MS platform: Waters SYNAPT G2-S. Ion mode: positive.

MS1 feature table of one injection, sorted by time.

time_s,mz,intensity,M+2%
698,375.214,2.6e2,-
702,179.064,2.1e3,-
702,355.069,1.7e3,-
702,785.625,8.1e2,-
702,817.686,6.7e2,-
702,845.700,6.5e2,-
702,457.345,6.2e2,-
702,800.617,6.1e2,-
702,796.641,5.9e2,-
702,817.722,3.6e2,-
702,326.965,3.5e2,-
702,759.591,3.5e2,-
702,732.616,3.4e2,-
702,152.107,3.4e2,-
702,754.681,3.3e2,-
702,164.106,3.2e2,-
702,153.102,2.5e2,-
702,165.139,1.9e2,-
706,848.673,1.1e3,-
706,354.284,1.1e3,-
706,842.641,3.2e2,-
706,167.080,3.0e2,-
706,757.589,2.7e2,-
706,206.191,2.3e2,-
706,249.144,2.3e2,-
710,758.220,2.0e3,52
710,469.326,8.1e2,-
710,583.466,6.4e2,-
710,812.636,6.3e2,-
710,165.102,3.9e2,-
710,816.663,3.8e2,-
710,413.324,3.5e2,-
710,156.082,3.3e2,-
710,194.129,3.3e2,-
710,808.734,3.0e2,-
714,768.668,2.0e3,-
714,789.596,1.0e3,-
714,811.622,6.5e2,-
714,108.081,6.0e2,-
714,689.579,5.7e2,-
714,399.250,5.0e2,-
714,200.237,3.8e2,-
714,710.586,3.3e2,-
714,180.067,3.1e2,-
714,791.700,3.1e2,-
714,284.331,2.7e2,-
714,293.208,2.4e2,-
717,174.128,1.5e3,-
717,341.017,1.1e3,-
717,301.162,9.0e2,-
717,810.712,6.4e2,-
717,832.238,6.1e2,66
717,150.128,5.8e2,-
717,150.091,5.3e2,-
717,207.033,3.0e2,-
717,148.112,2.9e2,-
717,493.387,2.7e2,-
717,221.163,2.4e2,-
717,361.238,2.3e2,-
722,821.654,1.1e3,-
722,280.097,8.8e2,-
722,601.522,7.1e2,-
722,803.660,6.8e2,-
722,753.670,6.3e2,-
722,201.110,5.8e2,-
722,790.609,5.7e2,-
722,425.133,5.6e2,-
722,177.113,5.0e2,-
722,744.612,4.8e2,-
722,831.698,4.2e2,-
722,845.649,3.3e2,-
722,507.438,2.5e2,-
726,794.684,1.9e3,-
726,759.617,6.8e2,-
726,786.629,5.1e2,-
726,329.193,4.5e2,-
726,775.641,4.0e2,-
726,729.603,3.3e2,-
726,357.067,3.2e2,-
726,184.111,3.1e2,-
726,759.650,3.0e2,-
726,685.615,2.7e2,-
730,771.613,1.2e3,-
730,243.120,9.5e2,-
730,797.622,6.5e2,-
730,227.126,5.3e2,-
730,739.666,4.9e2,-
730,803.671,4.0e2,-
730,803.628,3.7e2,-
730,835.717,3.6e2,-
734,743.619,1.1e3,-
734,837.652,8.5e2,-
734,216.127,7.4e2,-
734,130.065,6.7e2,-
734,193.132,5.7e2,-
734,839.743,3.5e2,-
734,120.081,2.8e2,-
738,800.648,1.5e3,-
738,827.682,9.7e2,-
738,766.654,4.4e2,-
738,737.649,4.4e2,-
738,327.250,3.9e2,-
738,848.715,3.9e2,-
738,829.725,3.5e2,-
738,153.102,3.1e2,-
742,771.604,1.1e3,-
742,787.640,1.1e3,-
742,355.284,9.0e2,-
742,139.087,4.2e2,-
742,785.602,3.9e2,-
742,259.151,3.5e2,-
742,843.650,3.3e2,-
745,158.097,1.4e3,-
745,836.731,7.7e2,-
745,138.092,4.8e2,-
745,164.144,3.7e2,-
745,258.278,3.0e2,-
745,164.107,2.6e2,-
745,137.072,2.5e2,-
745,809.733,2.4e2,-
750,831.670,5.4e2,-
750,535.471,5.1e2,-
750,134.071,5.0e2,-
750,833.651,4.4e2,-
750,430.089,3.6e2,-
750,806.681,3.6e2,-
750,849.732,3.4e2,-
750,579.530,3.4e2,-
750,375.214,3.4e2,-
750,174.103,3.3e2,-
750,161.108,3.2e2,-
750,324.986,2.4e2,-
754,841.690,1.9e3,-
754,814.662,9.1e2,-
754,797.702,8.7e2,-
754,840.712,6.8e2,-
754,732.613,5.4e2,-
758,577.516,1.8e3,-
758,840.707,1.0e3,-
758,796.632,5.7e2,-
758,832.701,4.9e2,-
758,754.651,3.9e2,-
758,221.114,3.6e2,-
758,825.612,3.5e2,-
758,157.084,3.0e2,-
762,816.707,1.4e3,34
762,301.140,9.5e2,-
762,828.666,7.6e2,-
762,164.118,4.9e2,-
762,817.658,4.6e2,-
762,797.663,3.9e2,-
767,839.671,1.6e3,-
767,766.689,1.6e3,-
767,809.654,1.3e3,-
767,684.611,1.3e3,-
767,817.617,1.2e3,-
767,790.689,1.2e3,-
767,787.648,1.1e3,-
767,805.706,1.0e3,-
767,822.714,1.0e3,-
767,772.647,9.8e2,-
767,796.706,9.6e2,-
767,726.658,9.3e2,-
767,429.088,8.9e2,-
767,815.616,8.7e2,-
767,144.081,7.1e2,-
767,826.693,7.0e2,-
767,150.103,6.7e2,-
767,811.719,6.5e2,-
767,549.484,6.4e2,-
767,233.077,6.4e2,-
767,712.644,6.2e2,-
767,747.636,6.2e2,-
767,614.485,6.0e2,-
767,848.736,6.0e2,-
767,741.635,5.0e2,-
767,711.628,4.7e2,-
767,114.092,4.7e2,-
767,760.609,4.6e2,-
767,178.159,4.2e2,-
767,795.616,4.2e2,-
767,800.683,4.1e2,-
767,337.236,3.9e2,-
767,798.633,3.8e2,-
767,118.066,3.8e2,-
767,717.560,3.2e2,-
767,172.112,3.2e2,-
770,738.657,2.0e3,-
770,575.501,2.0e3,-
770,601.517,1.9e3,-
770,764.674,1.7e3,-
770,740.672,1.7e3,-
770,617.511,1.6e3,-
770,603.532,1.6e3,-
770,795.642,1.5e3,-
770,573.486,1.4e3,-
770,187.126,1.1e3,-
770,842.682,9.8e2,-
770,769.673,9.5e2,-
770,828.676,8.8e2,-
